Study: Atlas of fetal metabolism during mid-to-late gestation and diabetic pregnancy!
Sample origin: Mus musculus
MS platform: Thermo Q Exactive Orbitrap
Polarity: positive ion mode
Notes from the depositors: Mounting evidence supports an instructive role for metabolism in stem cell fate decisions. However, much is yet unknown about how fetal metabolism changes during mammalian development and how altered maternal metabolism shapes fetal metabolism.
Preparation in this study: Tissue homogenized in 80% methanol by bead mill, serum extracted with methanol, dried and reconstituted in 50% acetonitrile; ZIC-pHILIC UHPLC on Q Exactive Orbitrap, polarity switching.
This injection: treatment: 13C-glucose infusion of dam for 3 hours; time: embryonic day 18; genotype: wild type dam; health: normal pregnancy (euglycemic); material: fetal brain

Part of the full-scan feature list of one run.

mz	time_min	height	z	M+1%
358.1953	6.80	1.3e5	-	-
213.0838	6.80	1.2e5	-	-
198.0421	6.80	7.9e4	-	-
503.2059	6.80	7.2e4	-	-
236.0720	6.80	7.1e4	-	-
411.1590	6.80	7.1e4	-	-
346.1226	6.80	6.4e4	-	-
212.1762	6.80	6.2e4	-	-
232.0418	6.80	5.9e4	-	-
392.1191	6.80	5.9e4	-	-
120.0723	6.80	5.1e4	-	-
212.0101	6.80	4.1e4	-	-
487.2775	6.80	3.8e4	-	-
230.0262	6.80	3.7e4	-	-
268.0834	6.80	3.7e4	-	-
302.1428	6.80	3.7e4	-	-
120.1702	6.80	2.9e4	-	-
128.0702	6.80	2.4e4	-	-
192.0986	6.80	2.4e4	-	-
196.0630	6.80	2.3e4	-	-
186.1229	6.80	2.2e4	-	-
212.3413	6.80	1.7e4	-	-
219.0465	6.85	1.7e5	-	-
290.1331	6.85	1.5e5	1	20
279.0461	6.85	1.5e5	-	-
189.0861	6.85	1.5e5	-	-
121.0623	6.85	1.4e5	-	-
212.0858	6.85	1.4e5	-	-
213.0933	6.85	1.2e5	-	-
474.1592	6.85	7.9e4	-	-
173.0914	6.85	6.5e4	-	-
212.0737	6.85	6.3e4	-	-
176.0909	6.85	5.1e4	-	-
187.1069	6.85	5.1e4	-	-
250.0843	6.85	5.0e4	-	-
212.1179	6.85	4.8e4	-	-
245.1119	6.85	3.8e4	-	-
502.2734	6.85	3.5e4	-	-
441.1527	6.85	3.4e4	-	-
231.0964	6.85	3.0e4	-	-
239.1225	6.85	2.8e4	-	-
191.1308	6.85	2.8e4	-	-
249.0360	6.85	2.2e4	-	-
230.1205	6.90	1.6e5	-	-
401.2123	6.90	9.0e4	-	-
308.0894	6.90	8.2e4	-	-
120.0553	6.90	7.2e4	-	-
212.1108	6.90	7.1e4	-	-
266.1219	6.90	6.9e4	-	-
148.0598	6.90	6.8e4	-	-
212.1149	6.90	5.4e4	-	-
218.1490	6.90	4.8e4	-	-
212.0698	6.90	4.6e4	-	-
212.1382	6.90	3.6e4	-	-
212.0775	6.90	3.5e4	-	-
265.0840	6.90	2.1e4	-	-
208.0629	6.90	1.7e4	-	-
240.1065	6.96	6.6e4	-	-
203.1016	6.96	5.8e4	-	-
120.0469	6.96	4.9e4	-	-
142.0858	6.96	2.6e4	-	-
247.1388	7.01	1.7e5	-	-
280.0904	7.01	1.1e5	-	-
328.1123	7.01	9.4e4	-	-
233.1122	7.01	7.9e4	-	-
309.1274	7.01	7.3e4	-	-
385.1518	7.01	5.9e4	-	-
110.0070	7.06	1.3e5	-	-
86.0603	7.06	1.1e5	-	-
257.7765	7.06	1.1e5	-	-
284.0645	7.06	9.3e4	-	-
114.0547	7.06	5.9e4	-	-
126.1345	7.11	1.0e5	-	-
86.0957	7.11	8.7e4	-	-
71.0722	7.11	7.0e4	-	-
258.1309	7.16	1.3e5	-	-
79.0215	7.16	9.9e4	-	-
257.9964	7.21	1.7e5	-	-
751.0908	7.21	1.6e5	-	-
398.0314	7.21	1.5e5	-	-
633.1505	7.21	1.3e5	-	-
593.1212	7.21	1.3e5	-	-
90.0451	7.21	9.9e4	-	-
126.0278	7.26	1.8e5	-	-
251.0765	7.26	1.3e5	-	-
301.1257	7.26	1.2e5	-	-
647.1314	7.30	1.7e5	-	-
552.0804	7.30	1.3e5	-	-
91.2853	7.30	1.0e5	-	-
249.1546	7.36	1.6e5	-	-
177.0384	7.41	1.3e5	-	-
73.7898	7.46	1.2e5	-	-
115.0498	7.46	1.1e5	-	-
189.1224	7.56	1.3e5	-	-
367.1481	7.56	9.9e4	-	-
171.0757	7.62	1.1e5	-	-
349.1160	7.66	1.4e5	-	-
454.1577	7.66	1.4e5	-	-
104.0621	7.72	1.8e5	-	-
227.1126	7.72	1.5e5	-	-
531.1337	7.72	1.2e5	-	-
161.1275	7.72	1.0e5	-	-
98.9818	7.72	7.6e4	-	-
523.1447	7.76	1.8e5	-	-
104.0988	7.76	1.6e5	-	-
513.1368	7.76	1.6e5	-	-
108.0835	7.76	1.2e5	-	-
330.1404	7.76	9.9e4	-	-
431.1166	7.76	8.9e4	-	-
84.0447	7.81	1.6e5	-	-
128.0702	7.81	9.2e4	-	-
238.0440	7.81	8.4e4	-	-
89.0703	7.81	5.2e4	-	-
148.1078	7.81	4.7e4	-	-
198.0518	7.86	1.7e5	-	-
156.0413	7.86	1.7e5	-	-
175.0707	7.86	1.2e5	-	-
184.1178	7.86	1.2e5	-	-
184.1810	7.86	6.7e4	-	-
85.0479	7.86	4.2e4	-	-
86.0959	7.90	1.3e5	-	-
104.0848	7.90	1.2e5	-	-
421.1092	7.90	1.1e5	-	-
353.1066	7.90	9.2e4	-	-
297.1460	7.90	8.2e4	-	-
103.0583	7.90	7.7e4	-	-
86.0513	7.90	7.5e4	-	-
367.0660	7.96	1.4e5	-	-
91.7835	7.96	8.1e4	-	-
71.0727	7.96	7.7e4	-	-
80.9731	7.96	7.4e4	-	-
149.0435	7.96	6.1e4	-	-
104.1062	7.96	5.9e4	-	-
149.0580	7.96	5.8e4	-	-
105.0771	8.01	1.2e5	-	-
339.1409	8.01	9.8e4	-	-
154.0437	8.01	5.3e4	-	-
71.0712	8.01	3.1e4	-	-
274.0672	8.06	1.5e5	-	-
582.2083	8.06	1.4e5	-	-
176.0287	8.06	1.1e5	-	-
384.1126	8.06	9.0e4	-	-
345.1044	8.06	7.0e4	-	-
264.0463	8.06	6.8e4	-	-
359.1463	8.06	6.1e4	-	-
425.0416	8.06	5.4e4	-	-
336.1385	8.11	1.6e5	-	-
222.0281	8.11	1.6e5	-	-
246.0783	8.11	1.5e5	-	-
184.1424	8.11	1.1e5	-	-
176.0756	8.11	1.0e5	-	-
351.1969	8.11	1.0e5	-	-
428.1768	8.11	1.0e5	-	-
164.0909	8.11	9.7e4	-	-
359.1195	8.11	8.4e4	-	-
381.1490	8.11	8.3e4	-	-
134.0268	8.11	5.7e4	-	-
485.1271	8.11	5.0e4	-	-
176.0395	8.11	4.9e4	-	-
279.1173	8.17	1.7e5	-	-
198.0838	8.17	1.6e5	-	-
137.0543	8.17	1.6e5	-	-
177.0995	8.17	1.0e5	-	-
113.0709	8.17	8.8e4	-	-
144.0649	8.17	8.4e4	-	-
177.0517	8.17	5.9e4	-	-
250.0921	8.17	5.9e4	-	-
361.1526	8.17	4.1e4	-	-
70.0649	8.17	2.1e4	-	-
378.0677	8.22	1.7e5	-	-
330.0713	8.22	1.4e5	-	-
176.1271	8.22	9.3e4	-	-
329.1474	8.22	8.4e4	-	-
387.1891	8.22	6.7e4	-	-
263.0534	8.22	6.5e4	-	-
176.1106	8.22	6.4e4	-	-
102.1278	8.22	5.6e4	-	-
298.0951	8.22	5.0e4	-	-
238.0912	8.22	4.2e4	-	-
320.0725	8.22	3.7e4	-	-
184.1190	8.22	3.3e4	-	-
119.0579	8.22	3.2e4	-	-
422.2030	8.22	2.7e4	-	-
511.0940	8.27	1.7e5	-	-
306.0567	8.27	1.6e5	1	31
302.0620	8.27	1.3e5	-	-
184.0034	8.27	9.4e4	-	-
270.0993	8.27	7.1e4	-	-
112.0505	8.27	7.0e4	-	-
191.1634	8.27	6.3e4	-	-
214.0100	8.27	5.3e4	-	-
271.1026	8.27	5.3e4	-	-
187.0181	8.27	4.5e4	-	-
237.1950	8.27	3.1e4	-	-
207.0966	8.27	3.1e4	-	-
118.0464	8.27	2.6e4	-	-
282.1171	8.32	1.7e5	-	-
431.0707	8.32	1.2e5	-	-
310.1114	8.32	8.3e4	-	-
193.0570	8.32	6.5e4	-	-
